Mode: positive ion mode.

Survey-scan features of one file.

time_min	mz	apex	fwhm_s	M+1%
0.77	478.826	1.2e2	5	-
0.77	702.790	1.1e2	5	-
0.77	734.746	9.7e1	6	-
0.77	670.798	9.6e1	4	-
0.77	704.785	9.2e1	5	-
0.77	414.882	8.4e1	6	-
0.77	686.807	8.2e1	5	-
0.77	661.775	8.1e1	5	43
0.77	719.767	8.1e1	5	-
0.77	662.783	7.4e1	8	-
0.77	557.847	7.3e1	6	-
0.77	663.786	6.0e1	4	-
0.77	544.837	5.5e1	5	-
0.77	850.722	5.0e1	6	-
0.77	834.734	4.8e1	5	-
0.77	706.775	4.3e1	5	-
0.77	775.751	4.0e1	4	-
0.77	232.929	3.9e1	5	-
0.77	769.754	3.7e1	5	-
0.77	581.812	3.6e1	5	-
0.77	483.832	3.5e1	4	-
0.77	972.686	3.4e1	5	-
0.77	764.747	3.3e1	5	-
0.77	743.758	3.1e1	7	-
0.77	910.692	2.8e1	4	-
0.78	864.703	3.9e1	6	-
0.78	858.721	2.6e1	7	-
0.85	104.104	4.1e2	5	-
0.87	102.055	2.9e1	4	-
0.90	101.950	6.0e1	6	-
0.90	142.976	5.5e1	7	-
0.90	248.899	4.1e1	5	-
0.92	297.090	2.8e1	6	-
0.94	381.076	9.5e2	5	-
0.94	365.104	4.6e2	3	-
0.94	247.041	2.6e2	5	-
0.94	189.040	2.9e1	6	-
0.95	515.088	5.2e2	4	-
0.95	263.015	3.4e2	7	-
0.95	471.098	8.1e1	5	-
0.99	306.994	7.8e2	12	12
0.99	130.996	1.7e2	12	-
0.99	239.982	1.6e2	12	-
0.99	153.999	1.5e2	11	-
0.99	478.969	1.3e2	6	-
0.99	325.969	1.1e2	11	-
0.99	513.041	1.0e2	6	-
0.99	157.010	9.4e1	13	-
0.99	379.016	7.9e1	8	-
0.99	317.970	7.1e1	10	-
0.99	292.023	6.3e1	10	-
0.99	404.964	5.5e1	10	-
0.99	190.010	5.1e1	10	-
0.99	499.107	4.4e1	8	-
0.99	116.999	2.5e1	13	-
1.00	172.976	2.1e2	16	-
1.00	570.902	4.6e1	4	-
1.00	218.984	4.4e1	10	-
1.00	104.999	4.2e1	13	-
1.00	334.951	3.5e1	9	-
1.00	154.962	3.0e1	8	-
1.02	248.969	5.4e1	14	-
1.02	656.939	2.5e1	7	-
1.02	449.941	2.4e1	9	-
1.04	236.952	3.7e1	6	-
1.04	235.969	2.9e1	11	-
1.04	652.935	2.8e1	11	-
1.04	249.967	2.6e1	11	-
1.04	152.021	2.4e1	4	-
1.05	231.977	1.4e2	10	-
1.05	233.970	6.0e1	15	-
1.05	493.922	3.6e1	10	-
1.05	154.968	3.5e1	20	-
1.07	277.032	4.2e1	8	-
1.07	126.971	2.9e1	17	-
1.07	434.888	2.8e1	8	-
1.09	229.956	3.8e1	5	-
1.11	326.966	1.8e2	12	-
1.11	568.897	9.1e1	9	-
1.11	566.898	8.6e1	11	-
1.11	565.899	7.2e1	9	-
1.11	321.960	6.5e1	12	-
1.11	562.898	5.7e1	10	-
1.11	169.973	3.0e1	12	-
1.11	238.951	2.3e1	13	-
1.11	131.499	2.2e1	11	-
1.12	324.969	4.2e2	11	-
1.12	277.973	1.1e2	12	-
1.12	327.964	3.6e1	9	-
1.12	418.906	2.5e1	8	-
1.12	458.989	2.4e1	11	-
1.14	328.966	4.8e1	11	-
1.14	190.983	2.2e1	7	-
1.16	218.981	5.2e1	9	-
1.16	130.050	2.8e1	8	-
1.17	235.974	3.1e1	12	-
1.17	187.981	2.6e1	15	-
1.19	115.966	2.3e1	14	-
1.24	160.948	4.1e1	10	-
1.24	125.988	3.0e1	11	-
1.26	118.086	5.9e1	6	-
1.26	201.976	3.5e1	16	-
1.29	130.087	6.7e1	6	-
1.31	139.987	3.2e1	11	-
1.33	187.985	4.9e1	5	-
1.34	280.978	3.9e1	4	-
1.34	174.993	3.2e1	4	-
1.34	128.987	2.8e1	6	-
1.34	142.991	2.8e1	11	-
1.38	158.962	3.3e1	13	-
1.43	157.975	1.4e2	5	-
1.43	159.969	7.6e1	4	-
1.43	172.980	3.3e1	6	-
1.46	308.091	1.3e2	5	-
1.46	308.978	3.4e1	8	-
1.46	123.057	2.7e1	6	-
1.48	440.980	2.2e2	4	-
1.48	129.017	7.6e1	8	-
1.48	139.001	6.8e1	6	-
1.48	287.963	3.1e1	7	-
1.48	204.965	2.6e1	8	-
1.48	147.028	2.5e1	4	-
1.48	111.007	2.4e1	5	-
1.50	289.979	1.6e2	6	-
1.50	291.968	7.6e1	6	-
1.50	201.958	3.6e1	9	-
1.50	361.942	2.2e1	8	-
1.53	493.973	4.6e1	5	-
1.53	100.508	3.3e1	9	-
1.55	141.960	5.7e1	24	-
1.56	142.992	2.7e1	9	-
1.58	158.962	3.3e1	7	-
1.60	117.960	3.0e1	11	-
1.60	140.950	2.3e1	13	-
1.62	502.114	2.4e1	10	-
1.63	228.966	7.7e1	7	-
1.63	130.050	4.9e1	6	-
1.65	254.989	3.2e2	8	12
1.65	256.978	2.3e2	7	-
1.65	215.959	1.5e2	8	-
1.65	326.967	1.3e2	8	-
1.65	231.971	4.4e1	9	-
1.65	169.975	3.3e1	8	-
1.67	213.964	3.2e2	8	-
1.67	228.970	8.2e1	8	-
1.67	211.963	3.9e1	8	-
1.67	258.981	3.0e1	7	-
1.67	285.942	2.4e1	7	-
1.75	143.959	2.4e2	102	-
1.75	145.954	1.1e2	10	-
1.75	184.985	9.4e1	105	-
1.75	140.995	7.0e1	68	-
1.75	297.082	3.5e1	27	-
1.75	182.965	2.9e1	8	-
1.79	141.960	4.3e1	8	-
1.80	173.138	1.7e2	6	-
1.80	101.965	7.0e1	57	-
1.84	145.955	8.9e1	128	-
1.87	165.055	9.5e1	4	-
1.87	183.084	2.4e1	3	-
1.90	158.964	5.2e1	14	-
1.99	186.970	5.9e1	10	-
1.99	507.988	4.7e1	6	-
2.02	132.101	2.9e2	4	-
2.04	158.960	5.5e1	12	-
2.07	140.952	3.0e1	8	-
2.09	113.967	3.1e1	6	-
2.09	142.992	2.5e1	19	-
2.14	141.959	4.6e1	27	-
2.16	114.964	2.2e1	9	-
2.18	158.963	6.5e1	10	-
2.19	113.964	2.4e1	28	-
2.19	207.017	2.2e1	5	-
2.24	176.967	2.2e1	4	-
2.26	139.988	4.3e1	42	-
2.26	297.086	2.2e1	7	-
2.38	209.045	2.0e2	3	-
2.38	227.075	1.3e2	6	-
2.38	180.065	1.1e2	5	-
2.38	101.008	2.4e1	26	-
2.40	141.960	4.6e1	16	-
2.52	142.993	2.7e1	12	-
2.53	166.083	4.7e2	3	-
2.53	120.080	2.3e2	3	-
2.55	140.995	5.5e1	21	-
2.57	240.049	1.8e2	7	-
2.57	182.962	2.4e1	13	-
2.62	384.115	1.2e2	3	-
2.62	158.081	2.2e1	7	-
2.65	146.080	2.9e1	3	-
2.67	141.958	4.4e1	11	-
2.72	139.988	2.8e1	10	-
2.74	415.114	1.9e2	7	21
2.84	238.094	5.1e1	4	-
2.89	140.952	3.8e1	43	-
2.92	158.962	8.3e1	70	-
2.92	125.966	2.8e1	47	-
2.92	182.965	2.5e1	8	-
2.98	133.976	3.2e1	63	-
2.99	239.147	2.7e2	4	-
2.99	184.987	6.1e1	11	-
2.99	138.978	4.3e1	64	-
3.03	298.093	3.4e1	5	-
3.08	140.993	5.8e1	54	-
3.08	137.962	3.2e1	13	-
3.09	137.965	3.9e1	67	-
3.09	140.953	3.9e1	23	-
3.13	186.982	3.6e1	13	-
3.15	133.977	2.8e1	7	-
3.16	142.990	3.1e1	8	-
3.18	188.072	1.7e2	3	-
3.18	139.989	4.7e1	27	-
3.25	138.981	4.3e1	18	-
3.33	133.974	3.5e1	22	-
3.37	252.105	1.3e2	3	-
3.38	504.985	5.4e2	4	19
3.38	130.065	5.0e2	7	12
3.38	369.111	3.7e2	3	-
3.38	422.021	8.6e1	4	32
3.38	508.984	7.0e1	4	-
3.38	502.982	6.0e1	4	-
3.40	207.058	3.7e2	4	-
3.47	307.177	7.8e1	5	-
3.50	113.965	3.5e1	15	-
3.52	186.985	2.9e1	9	-
3.55	277.164	3.0e2	4	-
3.55	344.227	2.5e2	3	-
3.55	142.991	2.5e1	24	-
3.55	125.967	2.2e1	21	-
3.72	741.224	1.7e3	4	34
3.72	596.166	9.9e1	5	-
3.76	184.984	6.2e1	18	-
3.76	140.995	4.2e1	7	-
3.76	140.955	4.1e1	25	-
3.81	207.063	6.3e1	5	-
3.84	114.966	2.3e1	11	-
3.91	160.075	5.8e2	4	15
3.91	399.121	5.8e2	3	-
3.91	534.997	4.6e2	4	21
3.91	237.067	3.8e2	3	-
3.91	334.014	5.8e1	4	-
3.91	177.078	5.0e1	3	-
3.91	111.018	2.8e1	4	-
3.91	186.079	2.4e1	4	-
3.94	207.064	6.0e1	5	-
3.98	207.138	2.1e2	5	-
4.03	184.986	5.7e1	19	-
4.06	113.963	3.5e1	46	-
4.08	757.219	7.0e1	5	-
4.08	140.952	4.9e1	33	-
4.08	154.967	3.9e1	79	-
4.10	446.258	2.8e1	10	-
4.11	140.995	4.7e1	8	-
4.18	303.134	3.9e1	6	-
4.23	236.182	3.4e2	3	-
4.23	111.017	2.2e1	10	-
4.25	595.163	1.7e3	4	34
4.25	186.957	4.0e1	10	-
4.25	127.042	2.4e1	5	-
4.28	133.976	3.4e1	31	-
4.32	182.962	3.1e1	24	-
4.32	101.009	3.1e1	57	-
4.34	741.226	1.3e2	5	28
4.35	178.984	2.2e1	6	-
4.39	139.988	3.5e1	73	-
4.40	141.958	4.8e1	39	-
4.40	125.965	2.7e1	62	-
4.52	207.138	1.4e2	3	-
4.54	184.985	6.1e1	38	-
4.57	676.111	1.2e2	4	-
4.59	579.168	2.8e3	4	34
4.59	433.110	9.1e2	4	-
4.59	434.119	2.2e2	3	-
4.59	530.058	2.1e2	6	-
4.63	503.193	3.8e1	4	-
4.64	113.963	4.3e1	22	-
4.66	138.979	5.6e1	113	-
4.66	133.975	3.7e1	48	-
4.68	219.102	4.7e1	4	-
4.69	137.963	3.5e1	7	-
4.71	141.962	4.9e1	5	-
4.76	182.965	2.6e1	15	-
4.80	140.952	5.4e1	27	-
4.80	125.964	3.0e1	11	-
4.80	128.951	2.5e1	24	-
4.81	139.989	3.2e1	11	-
4.86	679.151	8.2e1	7	-
4.86	681.157	6.9e1	8	-
4.88	1077.166	1.1e3	4	-
4.88	737.085	1.0e3	4	-
4.88	647.123	6.2e2	4	31
4.88	340.075	5.3e2	7	-
4.88	739.080	5.1e2	4	-
4.88	208.071	4.2e2	4	-
4.88	394.041	3.5e2	4	-
4.88	353.015	2.3e2	4	21
4.88	1076.166	2.2e2	4	-
4.88	438.031	1.8e2	4	-
4.88	231.974	1.8e2	9	-
4.88	175.038	1.6e2	3	-
4.88	397.010	1.4e2	4	-
4.88	736.085	1.3e2	10	-
4.88	207.418	1.3e2	5	-
4.88	703.145	9.3e1	8	-
4.88	440.022	7.6e1	4	-
4.88	633.106	7.1e1	5	-
4.88	436.023	7.0e1	4	-
4.88	350.005	6.3e1	5	-
4.88	1061.139	5.6e1	3	-
4.88	767.093	3.4e1	3	-
4.88	169.975	3.1e1	10	-
4.88	383.107	2.8e1	6	-
4.88	226.078	2.3e1	4	-
4.90	365.168	2.0e2	4	-
4.90	477.039	3.3e1	5	-
4.90	326.063	2.6e1	6	-
4.91	379.091	2.3e2	3	-
4.95	737.084	1.4e3	3	34
4.95	730.081	2.1e2	7	-
4.95	435.022	2.0e2	7	-
4.95	734.074	1.5e2	8	-
4.95	741.086	1.4e2	3	-
4.95	431.034	6.0e1	7	-
4.95	807.043	3.8e1	5	-
4.95	187.976	3.0e1	10	-
4.95	389.998	2.6e1	5	-
4.97	397.004	7.0e2	4	19
4.97	358.112	5.5e2	7	-
4.97	341.085	2.3e2	3	-
4.97	698.185	1.9e2	3	-
4.97	339.069	1.7e2	9	-
4.97	395.005	1.3e2	4	-
4.97	325.056	8.4e1	7	-
4.97	440.030	4.7e1	4	-
4.97	721.048	4.5e1	6	-
4.97	466.962	2.7e1	3	-
4.98	141.960	4.4e1	20	-
5.02	125.967	2.6e1	8	-
5.05	111.018	7.6e1	8	-
5.07	101.506	3.9e1	9	-
5.07	355.116	2.9e1	5	-
5.07	128.955	2.2e1	20	-
5.08	139.989	3.2e1	11	-
5.15	322.989	2.5e1	5	-
5.15	182.962	2.2e1	13	-
5.20	140.993	4.4e1	15	-
5.20	125.966	3.2e1	36	-
5.25	137.965	4.6e1	70	-
5.31	141.956	5.3e1	8	-
5.34	142.991	2.6e1	18	-
5.36	133.975	3.5e1	19	-
5.37	141.959	5.6e1	15	-
5.41	465.093	7.8e2	4	27
5.44	662.281	2.5e1	5	-
5.46	119.087	2.2e1	3	-
5.48	111.017	7.7e1	8	-
5.48	112.016	4.4e1	5	-
5.53	141.961	4.4e1	5	-
5.54	140.991	6.2e1	20	-
5.54	154.966	2.8e1	27	-
5.58	133.973	3.8e1	10	-
5.65	130.968	2.2e1	59	-
5.66	141.958	5.1e1	30	-
5.71	182.966	2.4e1	19	-
5.75	158.960	8.8e1	7	-
5.76	111.019	5.6e1	15	-
5.78	140.951	4.7e1	12	-
5.85	128.953	2.5e1	43	-
5.90	184.988	6.2e1	33	-
5.90	145.927	2.6e1	6	-
5.95	547.145	4.3e1	4	-
5.95	108.961	2.5e1	80	-
5.99	182.962	2.7e1	19	-
6.00	115.964	1.9e2	458	-
6.00	337.109	2.2e1	6	-
6.05	111.018	4.4e1	4	-
6.12	117.960	9.6e1	405	10
6.12	141.985	2.4e1	15	-
6.16	140.993	4.9e1	24	-
6.21	207.063	2.9e1	8	-
6.26	154.967	4.2e1	109	-
6.31	112.016	2.2e1	8	-
6.34	140.990	7.0e1	12	-
6.34	145.955	6.5e1	33	-
6.34	179.105	4.4e1	5	-
6.36	397.043	2.0e2	4	-
6.36	543.206	8.1e1	8	-
6.36	399.037	7.1e1	6	-
6.36	161.096	4.2e1	5	-
6.36	163.113	2.3e1	7	-
6.38	141.961	5.5e1	27	-
6.44	182.962	3.0e1	24	-
6.46	111.018	7.2e1	4	-
6.46	186.965	7.0e1	7	-
6.46	140.990	5.6e1	13	-
6.46	101.009	4.2e1	100	-
6.46	112.016	2.9e1	10	-
6.50	145.953	6.4e1	7	-
6.53	140.994	5.0e1	10	-
6.55	140.952	4.8e1	113	-
